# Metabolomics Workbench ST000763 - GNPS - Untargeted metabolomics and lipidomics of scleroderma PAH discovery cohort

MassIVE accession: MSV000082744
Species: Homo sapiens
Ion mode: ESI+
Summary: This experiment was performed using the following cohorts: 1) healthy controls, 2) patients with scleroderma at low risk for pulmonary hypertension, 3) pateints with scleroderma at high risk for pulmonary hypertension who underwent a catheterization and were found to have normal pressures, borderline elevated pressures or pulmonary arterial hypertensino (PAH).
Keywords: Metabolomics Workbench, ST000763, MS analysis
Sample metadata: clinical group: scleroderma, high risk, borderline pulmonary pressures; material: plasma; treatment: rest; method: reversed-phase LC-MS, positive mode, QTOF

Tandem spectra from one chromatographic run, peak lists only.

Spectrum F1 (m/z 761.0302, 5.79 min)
**high (above 33% of base peak)** 761.0352
**mid (8-33%)** 703.5764
**low (below 8%)** 184.0738	478.3297	502.4948	520.5014	524.3094	632.9152	682.4374	731.4936

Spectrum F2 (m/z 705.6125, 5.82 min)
**high (above 33% of base peak)** 184.0726	185.0757
**mid (8-33%)** 186.0773	687.5703
**low (below 8%)** 124.9998	703.3258

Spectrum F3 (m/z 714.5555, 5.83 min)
**high (above 33% of base peak)** 184.0723	666.4810	703.5735	714.5455
**mid (8-33%)** 542.4916	573.4880
**low (below 8%)** 704.5786

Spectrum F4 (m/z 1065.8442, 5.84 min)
**high (above 33% of base peak)** 703.5739	725.5578	1065.8464
**mid (8-33%)** 184.0723	666.4820

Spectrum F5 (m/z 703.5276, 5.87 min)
**high (above 33% of base peak)** 184.0727
**mid (8-33%)** 685.5627
**low (below 8%)** 86.0979	125.0000	701.3262

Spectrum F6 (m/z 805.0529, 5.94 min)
**high (above 33% of base peak)** 621.4828	745.4761
**mid (8-33%)** 146.9816	184.0730	599.5032	622.4878	746.4806	746.5579
**low (below 8%)** 600.5069	782.5587

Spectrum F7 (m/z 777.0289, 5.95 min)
**high (above 33% of base peak)** 184.0724
**low (below 8%)** 124.9982	627.5316	751.5798

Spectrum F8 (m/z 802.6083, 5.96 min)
**high (above 33% of base peak)** 184.0722	744.5512
**mid (8-33%)** 185.0751	619.4671	743.4601
**low (below 8%)** 219.1738

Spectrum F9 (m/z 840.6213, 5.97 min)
**high (above 33% of base peak)** 782.5692
**mid (8-33%)** 184.0723	840.6160

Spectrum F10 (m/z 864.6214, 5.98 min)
**high (above 33% of base peak)** 806.5663
**mid (8-33%)** 184.0722	864.6139

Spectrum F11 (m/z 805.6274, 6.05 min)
**high (above 33% of base peak)** 805.6155
**mid (8-33%)** 184.0737
**low (below 8%)** 621.4816	622.4902	645.4894	732.5507	745.4747	746.4807	782.5697	787.6125

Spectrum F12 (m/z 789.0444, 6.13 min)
**high (above 33% of base peak)** 789.0380
**mid (8-33%)** 184.0738	603.5375
**low (below 8%)** 478.3333	550.3306	551.3242	604.5332	623.4982	660.9034	711.4122

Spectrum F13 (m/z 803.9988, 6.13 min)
**high (above 33% of base peak)** 184.0726	782.5599	783.5668	784.5771
**mid (8-33%)** 185.0746
**low (below 8%)** 124.9977	621.4825	745.4711	758.5715

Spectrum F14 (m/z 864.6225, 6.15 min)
**high (above 33% of base peak)** 806.5676
**mid (8-33%)** 184.0732	864.6197

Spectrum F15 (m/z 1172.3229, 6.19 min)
**high (above 33% of base peak)** 758.5674	780.5503	782.5688	804.5494	1172.3391
**mid (8-33%)** 184.0726	745.4833
**low (below 8%)** 759.5673	781.5632	805.5434

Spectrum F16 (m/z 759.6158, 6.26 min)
**high (above 33% of base peak)** 184.0725	185.0749
**mid (8-33%)** 125.0002	757.1475
**low (below 8%)** 86.0982	184.8566	184.9612	496.3393	497.3428

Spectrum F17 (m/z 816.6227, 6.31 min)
**high (above 33% of base peak)** 758.5678
**mid (8-33%)** 184.0735
**low (below 8%)** 781.5585

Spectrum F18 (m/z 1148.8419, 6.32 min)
**high (above 33% of base peak)** 758.5686	759.5681	780.5480	781.5530	1148.8346
**mid (8-33%)** 184.0742
**low (below 8%)** 721.4717

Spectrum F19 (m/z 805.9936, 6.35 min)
**high (above 33% of base peak)** 184.0725	784.5828	785.5892
**mid (8-33%)** 623.4980	747.4932	786.5912
**low (below 8%)** 622.4965	747.5696	758.5596	781.5549

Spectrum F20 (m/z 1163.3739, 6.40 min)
**high (above 33% of base peak)** 758.5730	784.5831
**mid (8-33%)** 184.0732	759.5729
**low (below 8%)** 781.5664	785.5712	785.5960	806.5491	808.5762	820.5776

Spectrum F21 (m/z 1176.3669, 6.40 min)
**high (above 33% of base peak)** 784.5817
**mid (8-33%)** 785.5829	808.5849	809.5803
**low (below 8%)** 184.0720	758.5647	759.5752	760.5671	786.5884	807.5724

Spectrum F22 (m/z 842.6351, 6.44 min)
**high (above 33% of base peak)** 784.5851
**mid (8-33%)** 184.0735	842.6366

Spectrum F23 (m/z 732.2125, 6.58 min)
**high (above 33% of base peak)** 184.0732
**mid (8-33%)** 185.0759

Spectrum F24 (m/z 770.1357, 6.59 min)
**high (above 33% of base peak)** 184.0728
**mid (8-33%)** 185.0759
**low (below 8%)** 124.9994

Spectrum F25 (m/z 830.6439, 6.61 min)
**high (above 33% of base peak)** 184.0732	772.5846
**mid (8-33%)** 185.0762
**low (below 8%)** 647.4987	743.5771	771.4940	812.6711

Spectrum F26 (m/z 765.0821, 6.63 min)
**high (above 33% of base peak)** 184.0729	185.0766	186.0771	579.5314	580.5354	760.5869
**mid (8-33%)** 187.0824	496.3353	705.4813	734.5603

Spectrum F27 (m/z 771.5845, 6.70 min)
**high (above 33% of base peak)** 184.0733	760.5844
**mid (8-33%)** 185.0762	599.5023	723.4946
**low (below 8%)** 761.5833

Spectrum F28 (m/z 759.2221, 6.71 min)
**high (above 33% of base peak)** 184.0732
**mid (8-33%)** 185.0752

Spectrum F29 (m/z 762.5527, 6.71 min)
**high (above 33% of base peak)** 184.0731	185.0760
**mid (8-33%)** 186.0778	760.1553
**low (below 8%)** 125.0003	385.2744

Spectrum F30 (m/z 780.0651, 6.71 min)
**high (above 33% of base peak)** 780.0583
**mid (8-33%)** 184.0729	504.3397
**low (below 8%)** 478.3288	505.3468	577.5171	578.5186	651.4401	651.9364	760.5854

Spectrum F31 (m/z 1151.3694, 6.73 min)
**high (above 33% of base peak)** 760.5775	782.5582	1151.3580
**low (below 8%)** 184.0740	723.4853	761.5889	783.5699

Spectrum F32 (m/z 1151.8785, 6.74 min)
**high (above 33% of base peak)** 760.5843	761.5858	782.5677	783.5681
**mid (8-33%)** 184.0746
**low (below 8%)** 723.4930

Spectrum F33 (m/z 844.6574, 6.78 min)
**high (above 33% of base peak)** 786.6014
**mid (8-33%)** 184.0736
**low (below 8%)** 761.5882

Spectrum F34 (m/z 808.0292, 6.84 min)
**high (above 33% of base peak)** 184.0727	786.5988	787.6024	788.6038
**mid (8-33%)** 625.5127	749.5048
**low (below 8%)** 185.0741	603.5378	785.1227

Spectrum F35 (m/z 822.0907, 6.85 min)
**high (above 33% of base peak)** 184.0735	810.6008	811.6061
**mid (8-33%)** 185.0744	650.5244	774.4930
**low (below 8%)** 124.9974	627.5252	649.5044	808.5922

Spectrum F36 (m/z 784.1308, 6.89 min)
**high (above 33% of base peak)** 184.0733
**low (below 8%)** 185.0766	780.5462

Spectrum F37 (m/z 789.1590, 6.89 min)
**high (above 33% of base peak)** 184.0735
**mid (8-33%)** 185.0764	186.0781
**low (below 8%)** 124.9998

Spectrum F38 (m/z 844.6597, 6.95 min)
**high (above 33% of base peak)** 786.5997
**mid (8-33%)** 184.0735	844.6514

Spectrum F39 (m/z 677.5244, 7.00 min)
**high (above 33% of base peak)** 579.5351	677.5319
**mid (8-33%)** 313.2729	314.2761	364.2640	365.2685	536.5148
**low (below 8%)** 393.2981	616.1628	617.1688

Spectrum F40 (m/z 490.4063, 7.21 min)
**high (above 33% of base peak)** 100.1133
**mid (8-33%)** 83.0878
**low (below 8%)** 391.2358	412.3105	473.2958

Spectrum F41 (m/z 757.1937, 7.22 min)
**high (above 33% of base peak)** 184.0712
**low (below 8%)** 185.0742	364.2799

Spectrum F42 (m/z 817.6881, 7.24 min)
**high (above 33% of base peak)** 184.0725	759.6326
**mid (8-33%)** 758.6014	761.5897
**low (below 8%)** 634.6102	758.5118

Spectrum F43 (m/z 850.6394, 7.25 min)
**high (above 33% of base peak)** 850.6310
**mid (8-33%)** 184.0724	763.6034	790.5052
**low (below 8%)** 185.0772	343.1975	747.4658	762.6024	791.5441	792.6146

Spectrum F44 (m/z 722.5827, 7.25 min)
**high (above 33% of base peak)** 581.5404
**mid (8-33%)** 579.5344	580.5373

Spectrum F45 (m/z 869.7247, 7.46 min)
**high (above 33% of base peak)** 811.6638
**mid (8-33%)** 184.0731
**low (below 8%)** 810.5798

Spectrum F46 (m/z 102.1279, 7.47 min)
**high (above 33% of base peak)** 60.0481	102.1292
**mid (8-33%)** 58.0684	60.0848	74.0980

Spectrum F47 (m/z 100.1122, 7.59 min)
**high (above 33% of base peak)** 55.0580	83.0877	100.1140
**low (below 8%)** 53.0426

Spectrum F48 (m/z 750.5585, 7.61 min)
**high (above 33% of base peak)** 750.5547
**mid (8-33%)** 88.1133	184.0714	185.0763
**low (below 8%)** 88.0759	186.0774	361.2711	579.5384	609.5239	663.4534

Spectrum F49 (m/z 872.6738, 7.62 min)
**high (above 33% of base peak)** 184.0732	814.6349
**low (below 8%)** 813.5750

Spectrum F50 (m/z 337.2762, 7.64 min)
**high (above 33% of base peak)** 337.2755
**mid (8-33%)** 236.1396	238.1550	254.1558	279.0844	295.1347
**low (below 8%)** 59.0657	84.0842	201.0447	211.1419

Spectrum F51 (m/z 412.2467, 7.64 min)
**high (above 33% of base peak)** 100.1133	412.2466
**mid (8-33%)** 83.0883

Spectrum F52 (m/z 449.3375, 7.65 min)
**high (above 33% of base peak)** 419.3127	449.3355
**mid (8-33%)** 59.0635	162.9457	262.2597	410.3053
**low (below 8%)** 222.0204	366.2201	419.8134	428.8085

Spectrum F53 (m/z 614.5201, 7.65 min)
**high (above 33% of base peak)** 100.1129
**mid (8-33%)** 281.0074	295.0237	563.3386	579.3574	579.3774	597.4825
**low (below 8%)** 89.0578	268.9837

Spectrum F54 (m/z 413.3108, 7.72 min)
**high (above 33% of base peak)** 413.3123
**mid (8-33%)** 162.9465	264.2651	404.3046
**low (below 8%)** 100.1160	118.9206	136.9282	171.0738	222.0231	308.1982

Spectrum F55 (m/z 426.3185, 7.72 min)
**high (above 33% of base peak)** 426.3188
**mid (8-33%)** 162.9461	264.2685	417.3125
**low (below 8%)** 86.0975	100.1107	118.9215	184.0719	222.0209	294.1973

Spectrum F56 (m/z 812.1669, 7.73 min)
**high (above 33% of base peak)** 184.0734	787.6696	788.6769	809.6514	810.6559	812.1626
**mid (8-33%)** 626.5844	750.5769	776.5983	777.5910

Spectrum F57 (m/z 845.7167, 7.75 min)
**high (above 33% of base peak)** 787.6697
**mid (8-33%)** 184.0730	845.7194

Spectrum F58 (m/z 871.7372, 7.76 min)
**high (above 33% of base peak)** 813.6860
**mid (8-33%)** 184.0734	871.7343

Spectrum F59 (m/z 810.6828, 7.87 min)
**high (above 33% of base peak)** 184.0730	630.6157	751.5784	792.6686
**mid (8-33%)** 264.2685	612.6071	627.5864
**low (below 8%)** 648.6270	750.5738

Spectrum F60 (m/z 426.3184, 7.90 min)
**high (above 33% of base peak)** 426.3178
**mid (8-33%)** 162.9464	417.3129
**low (below 8%)** 100.1134	222.0202	262.2520	264.2687	376.3889	387.7922	396.7794

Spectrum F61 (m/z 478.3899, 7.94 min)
**high (above 33% of base peak)** 88.1136
**mid (8-33%)** 88.0785	427.8128	461.3056
**low (below 8%)** 418.3404

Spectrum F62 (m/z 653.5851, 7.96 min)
**high (above 33% of base peak)** 59.0636	653.5923
**mid (8-33%)** 603.5368
**low (below 8%)** 236.2341	339.2937	379.2749	436.3533	577.5845	617.6187	635.6105

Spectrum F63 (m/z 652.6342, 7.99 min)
**high (above 33% of base peak)** 652.6295
**mid (8-33%)** 355.2734	355.2906	435.3399	547.4668	617.5456
**low (below 8%)** 59.0621	379.2851	381.3019	617.5815

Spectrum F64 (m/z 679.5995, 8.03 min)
**high (above 33% of base peak)** 679.5961
**mid (8-33%)** 59.0635
**low (below 8%)** 578.5859	579.5905	580.5814	581.5474	602.5851	602.6179	603.5895	620.5980

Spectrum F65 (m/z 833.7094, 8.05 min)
**high (above 33% of base peak)** 833.6995
**mid (8-33%)** 184.0725
**low (below 8%)** 650.5752	670.6552	671.6626	764.5866	774.5078	774.5745	775.6190	823.6608

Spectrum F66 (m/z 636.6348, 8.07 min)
**high (above 33% of base peak)** 618.6165	636.6317
**mid (8-33%)** 264.2702	600.6077
**low (below 8%)** 282.2787	339.2931	537.5319	601.5187

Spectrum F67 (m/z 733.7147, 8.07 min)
**high (above 33% of base peak)** 628.6033	733.7125
**mid (8-33%)** 88.1123	184.0708	264.2697	314.2764	616.5996	634.6104	646.6064
**low (below 8%)** 262.2506

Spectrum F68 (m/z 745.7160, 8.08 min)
**high (above 33% of base peak)** 628.6018	646.6112
**mid (8-33%)** 262.2526	610.5891	745.7151
**low (below 8%)** 264.2685

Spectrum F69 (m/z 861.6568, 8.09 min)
**high (above 33% of base peak)** 861.6660
**mid (8-33%)** 803.6882	823.6593
**low (below 8%)** 184.0717	678.6096	764.5869	802.6088	802.6782	824.6641	831.6417

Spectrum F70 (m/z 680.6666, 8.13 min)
**high (above 33% of base peak)** 663.4535	680.6664
**mid (8-33%)** 495.2659	551.3292	593.5948	607.3878
**low (below 8%)** 59.0635	88.1142	100.1123	617.6010

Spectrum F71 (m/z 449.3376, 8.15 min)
**high (above 33% of base peak)** 59.0628	449.3389
**mid (8-33%)** 350.3406
**low (below 8%)** 398.7817	419.3028	419.3295	420.3241	428.8320

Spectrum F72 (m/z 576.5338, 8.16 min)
**high (above 33% of base peak)** 576.5313
**low (below 8%)** 59.0645	88.1130	100.1135	264.2607	559.3840

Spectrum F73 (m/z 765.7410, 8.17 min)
**high (above 33% of base peak)** 648.6252	666.6417
**mid (8-33%)** 580.5354	765.7461
**low (below 8%)** 282.2810	386.2705	579.5487	630.6144	706.4882

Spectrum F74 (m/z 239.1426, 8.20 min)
**high (above 33% of base peak)** 239.1415
**mid (8-33%)** 84.0834	105.0343	163.0741	197.0931	197.1375
**low (below 8%)** 152.0665	155.0495	169.0951	170.0783

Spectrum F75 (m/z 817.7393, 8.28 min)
**high (above 33% of base peak)** 184.0733	185.0765
**mid (8-33%)** 186.0781	799.6984
**low (below 8%)** 125.0000	815.0869

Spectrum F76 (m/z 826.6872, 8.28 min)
**high (above 33% of base peak)** 184.0733	815.6984
**mid (8-33%)** 654.6152	778.6083

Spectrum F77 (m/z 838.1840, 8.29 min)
**high (above 33% of base peak)** 654.6142	778.6082	779.6107
**mid (8-33%)** 655.6216	838.1837

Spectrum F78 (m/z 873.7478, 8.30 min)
**high (above 33% of base peak)** 815.7006
**mid (8-33%)** 184.0733	873.7533

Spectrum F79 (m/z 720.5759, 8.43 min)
**high (above 33% of base peak)** 720.5702
**mid (8-33%)** 369.3540	432.3481	579.5347
**low (below 8%)** 100.1131	184.0719	404.3254	492.3722	605.5482	685.5436

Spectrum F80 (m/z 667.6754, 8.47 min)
**high (above 33% of base peak)** 604.5999	632.5659
**mid (8-33%)** 339.2941	340.2920	367.3224	368.3264	370.3503	622.6152	649.6239	650.5804

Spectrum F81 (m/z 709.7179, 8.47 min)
**high (above 33% of base peak)** 88.1131	604.5980	622.6147
**mid (8-33%)** 59.0629	236.2366	586.5886	610.6132	632.6346	664.4326
**low (below 8%)** 264.2716

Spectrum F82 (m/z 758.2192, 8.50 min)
**high (above 33% of base peak)** 758.2216
**mid (8-33%)** 184.0725	281.0500	503.1062
**low (below 8%)** 207.0316	221.0843	341.0194	355.0719	415.0381	429.0871

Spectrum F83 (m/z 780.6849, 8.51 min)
**high (above 33% of base peak)** 780.6841
**mid (8-33%)** 597.4860	721.4781	745.6276
**low (below 8%)** 100.1139	132.1394	184.0732	575.5009	727.6051	763.6373

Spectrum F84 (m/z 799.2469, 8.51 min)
**high (above 33% of base peak)** 184.0706	799.2414
**mid (8-33%)** 670.5856	670.6115	760.5903	782.5522
**low (below 8%)** 59.0609	149.0250	392.2901	670.6349

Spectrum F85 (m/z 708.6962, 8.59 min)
**high (above 33% of base peak)** 708.6952
**mid (8-33%)** 59.0626
**low (below 8%)** 387.3542	495.2617	607.3857	645.6260	645.6514	650.6385	663.4507	663.6516

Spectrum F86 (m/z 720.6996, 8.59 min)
**high (above 33% of base peak)** 720.6955
**mid (8-33%)** 579.5341
**low (below 8%)** 59.0634	184.0747	369.3517	618.6125	619.6147	621.6175	633.6371	644.6300

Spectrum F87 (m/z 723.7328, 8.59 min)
**high (above 33% of base peak)** 618.6174	723.7310
**mid (8-33%)** 88.1133	264.2673	606.6178	624.6266	636.6265
**low (below 8%)** 369.3515	370.3542	600.6075

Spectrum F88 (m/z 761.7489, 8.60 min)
**high (above 33% of base peak)** 644.6327
**mid (8-33%)** 184.0727	264.2676	626.6240	662.6422	761.7475
**low (below 8%)** 185.0759	278.2834

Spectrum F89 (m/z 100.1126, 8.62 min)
**high (above 33% of base peak)** 55.0576	83.0872	100.1140
**low (below 8%)** 53.0416

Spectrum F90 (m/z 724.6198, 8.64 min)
**high (above 33% of base peak)** 88.1127	619.6185	625.6328	637.6323	724.6180
**mid (8-33%)** 264.2675	369.3502	370.3540	618.6235
**low (below 8%)** 607.6205

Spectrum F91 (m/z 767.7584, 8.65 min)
**high (above 33% of base peak)** 88.1132	132.1369	668.6543	767.7535
**mid (8-33%)** 650.6429
**low (below 8%)** 88.0755	89.1149	184.0731	626.5288	685.6315

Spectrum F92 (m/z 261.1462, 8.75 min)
**high (above 33% of base peak)** 98.9757	141.0043	159.0316
**mid (8-33%)** 99.9790	139.9988	158.9949	160.0046	160.0337	201.0307	201.0621

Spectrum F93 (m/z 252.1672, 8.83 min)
**high (above 33% of base peak)** 168.1123	210.1596	235.1687
**mid (8-33%)** 126.0657	151.0843	179.1090	210.0928	252.1711
**low (below 8%)** 109.0427	195.1485

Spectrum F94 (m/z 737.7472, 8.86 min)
**high (above 33% of base peak)** 88.1138	632.6343	737.7467
**mid (8-33%)** 264.2688	650.6438
**low (below 8%)** 282.2785	614.6211	638.6431

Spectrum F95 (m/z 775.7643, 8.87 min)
**high (above 33% of base peak)** 658.6490	676.6574	775.7642
**mid (8-33%)** 640.6390	715.4572
**low (below 8%)** 88.1136	184.0739	264.2691	673.6279	674.6324

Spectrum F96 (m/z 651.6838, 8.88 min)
**high (above 33% of base peak)** 633.6349
**mid (8-33%)** 264.2676	265.2712	615.6251
**low (below 8%)** 282.2781	283.2811	603.6224

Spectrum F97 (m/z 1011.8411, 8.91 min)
**high (above 33% of base peak)** 310.3090	994.8246
**mid (8-33%)** 282.2779	308.2962	587.5399	615.5674	726.5330	929.7110
**low (below 8%)** 880.7316	924.7284

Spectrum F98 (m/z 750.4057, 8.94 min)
**high (above 33% of base peak)** 709.3802
**mid (8-33%)** 750.4078

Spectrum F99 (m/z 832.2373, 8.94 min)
**high (above 33% of base peak)** 832.2398
**mid (8-33%)** 184.0736	355.0697
**low (below 8%)** 221.0864	281.0514	341.0180	429.0898	503.1020	772.6094	773.5088

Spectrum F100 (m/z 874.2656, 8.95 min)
**high (above 33% of base peak)** 874.2686
**mid (8-33%)** 184.0721	786.6050	787.5824	787.6136	815.5958
**low (below 8%)** 615.4957	749.4763	816.6883	839.5210

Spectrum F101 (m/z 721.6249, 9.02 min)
**high (above 33% of base peak)** 622.6495
**mid (8-33%)** 268.3019	451.2180	580.5394	604.6396
**low (below 8%)** 59.0631	184.0725	354.3705	606.5551	686.6078

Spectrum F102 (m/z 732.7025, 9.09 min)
**high (above 33% of base peak)** 732.6977
**mid (8-33%)** 88.1130	184.0731
**low (below 8%)** 185.0747	369.3519	370.3575	371.3567	547.3376	645.5952	697.5878

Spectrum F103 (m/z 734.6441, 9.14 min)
**high (above 33% of base peak)** 734.6395
**mid (8-33%)** 184.0742	369.3513
**low (below 8%)** 495.4238	495.4454	551.5126	617.6382	671.5681	696.5911	716.6409

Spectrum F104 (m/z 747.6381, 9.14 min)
**high (above 33% of base peak)** 747.6349
**mid (8-33%)** 88.0767	648.6668
**low (below 8%)** 59.0630	88.1133	184.0713	630.6572	681.6099	681.6346	687.6260

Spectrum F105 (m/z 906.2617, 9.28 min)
**high (above 33% of base peak)** 906.2591
**mid (8-33%)** 355.0697	429.0881
**low (below 8%)** 207.0335	221.0842	281.0512	295.1054	341.0190	415.0412	503.1044

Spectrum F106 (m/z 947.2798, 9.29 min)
**high (above 33% of base peak)** 947.2847
**low (below 8%)** 59.0630	100.1141	721.4944	780.5472	809.6289	823.6713	880.4919	887.4600	887.6047

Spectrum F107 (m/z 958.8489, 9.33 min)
**high (above 33% of base peak)** 647.4984
**mid (8-33%)** 88.1128	613.4821	623.5029	941.7218
**low (below 8%)** 605.5470	645.4878	649.5190

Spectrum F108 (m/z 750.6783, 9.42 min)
**high (above 33% of base peak)** 88.1130	549.4871
**mid (8-33%)** 451.3758	477.3941	479.4073	493.4239	505.4189	563.5049	651.6840	715.6516

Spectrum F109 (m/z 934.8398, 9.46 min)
**high (above 33% of base peak)** 623.5009	625.5164	917.7227
**mid (8-33%)** 613.4817	615.4999
**low (below 8%)** 88.1130	337.2730	339.2896	621.4888	647.5027

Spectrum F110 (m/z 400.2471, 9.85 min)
**high (above 33% of base peak)** 88.1137	400.2517
**mid (8-33%)** 88.0811
**low (below 8%)** 74.0995	100.1127	271.1483

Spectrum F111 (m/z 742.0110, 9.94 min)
**high (above 33% of base peak)** 742.0085
**mid (8-33%)** 577.8496	659.9304
**low (below 8%)** 576.8496	739.6184

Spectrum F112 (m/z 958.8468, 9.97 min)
**high (above 33% of base peak)** 876.7093
**mid (8-33%)** 599.5047	637.5153
**low (below 8%)** 639.5289	875.7118	900.6953	941.7597	941.7800

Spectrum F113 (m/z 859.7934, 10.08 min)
**high (above 33% of base peak)** 560.4744	562.4889	564.5040	601.5184	602.5190	603.5316	604.5339	841.8142	842.7284
**mid (8-33%)** 600.5049

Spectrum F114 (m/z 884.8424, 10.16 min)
**high (above 33% of base peak)** 563.5031	866.8309
**mid (8-33%)** 264.2682	575.5019	585.4858	586.5897	599.5015	611.5005	625.5190	867.7427

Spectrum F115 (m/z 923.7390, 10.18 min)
**high (above 33% of base peak)** 575.5032	576.5066	577.5189	578.5219	624.5072	650.5227	906.7617
**mid (8-33%)** 602.5226	604.5379	626.5221

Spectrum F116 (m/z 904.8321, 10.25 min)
**high (above 33% of base peak)** 904.8227
**mid (8-33%)** 100.1135
**low (below 8%)** 74.0985	83.0873	577.5187	603.5362	622.4924	648.5037	901.8543	901.9258

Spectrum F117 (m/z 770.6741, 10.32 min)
**high (above 33% of base peak)** 100.1132	770.6797
**mid (8-33%)** 184.0754
**low (below 8%)** 55.0567	341.1772	342.1731	369.3640

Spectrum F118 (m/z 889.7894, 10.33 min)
**high (above 33% of base peak)** 889.7889
**mid (8-33%)** 601.5150	871.8597
**low (below 8%)** 59.0631	575.4992	577.5158	603.5269	633.6378	874.7679	874.7930
